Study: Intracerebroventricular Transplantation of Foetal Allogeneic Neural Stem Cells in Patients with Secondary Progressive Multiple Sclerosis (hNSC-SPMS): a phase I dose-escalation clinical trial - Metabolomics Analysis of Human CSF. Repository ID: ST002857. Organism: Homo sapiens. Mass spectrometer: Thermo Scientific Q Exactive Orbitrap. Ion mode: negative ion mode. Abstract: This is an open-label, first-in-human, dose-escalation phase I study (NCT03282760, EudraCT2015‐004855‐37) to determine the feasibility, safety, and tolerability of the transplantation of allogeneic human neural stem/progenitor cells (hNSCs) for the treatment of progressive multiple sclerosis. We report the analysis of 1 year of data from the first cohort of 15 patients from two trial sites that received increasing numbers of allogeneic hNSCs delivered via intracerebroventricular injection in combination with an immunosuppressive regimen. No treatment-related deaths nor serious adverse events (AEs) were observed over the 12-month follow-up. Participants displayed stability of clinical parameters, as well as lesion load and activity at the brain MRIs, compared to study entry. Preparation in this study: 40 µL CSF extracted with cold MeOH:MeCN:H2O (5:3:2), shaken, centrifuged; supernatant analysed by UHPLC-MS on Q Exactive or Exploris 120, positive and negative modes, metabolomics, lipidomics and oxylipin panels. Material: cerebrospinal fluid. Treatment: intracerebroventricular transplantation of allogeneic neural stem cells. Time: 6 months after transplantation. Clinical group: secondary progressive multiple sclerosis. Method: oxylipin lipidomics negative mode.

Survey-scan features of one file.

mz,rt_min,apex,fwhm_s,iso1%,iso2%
282.995,2.43,2.0e4,8,-,-
300.026,2.43,1.4e5,3,-,-
301.024,2.43,1.1e5,3,-,-
353.014,2.43,3.5e4,2,-,-
156.998,2.43,3.5e4,91,-,-
658.159,2.43,2.9e4,93,-,-
367.014,2.43,2.7e4,2,-,-
403.198,2.43,2.3e4,6,-,-
435.944,2.43,2.2e4,2,-,-
292.995,2.43,2.1e4,1,-,-
194.049,2.43,2.0e4,59,-,-
174.001,2.43,2.0e4,65,-,-
243.042,2.44,4.1e4,3,-,-
216.124,2.44,3.8e4,145,-,-
180.923,2.44,2.7e4,84,-,-
270.079,2.45,1.8e5,2,19,-
313.166,2.45,2.1e4,35,-,-
327.974,2.45,4.7e4,4,-,-
355.969,2.45,2.9e4,2,-,-
236.096,2.45,2.8e4,2,-,-
435.082,2.46,2.3e4,84,-,-
172.829,2.46,2.0e4,50,-,-
660.001,2.46,2.0e4,44,-,-
201.113,2.46,1.6e5,7,14,-
223.095,2.46,2.6e4,7,-,-
301.006,2.48,1.2e5,3,-,-
302.005,2.48,2.4e4,3,-,-
285.090,2.49,3.4e4,2,-,-
375.025,2.49,2.2e4,7,-,-
159.102,2.50,9.6e4,6,-,-
583.257,2.50,8.8e4,2,31,-
228.160,2.51,4.9e4,5,-,-
118.926,2.51,5.8e4,5,-,-
229.054,2.52,5.5e4,3,-,-
368.069,2.53,1.4e5,3,19,-
300.026,2.53,9.0e4,3,-,-
301.024,2.53,7.1e4,3,-,-
164.004,2.53,4.5e4,2,-,-
353.014,2.53,2.5e4,3,-,-
253.955,2.53,6.3e4,65,-,-
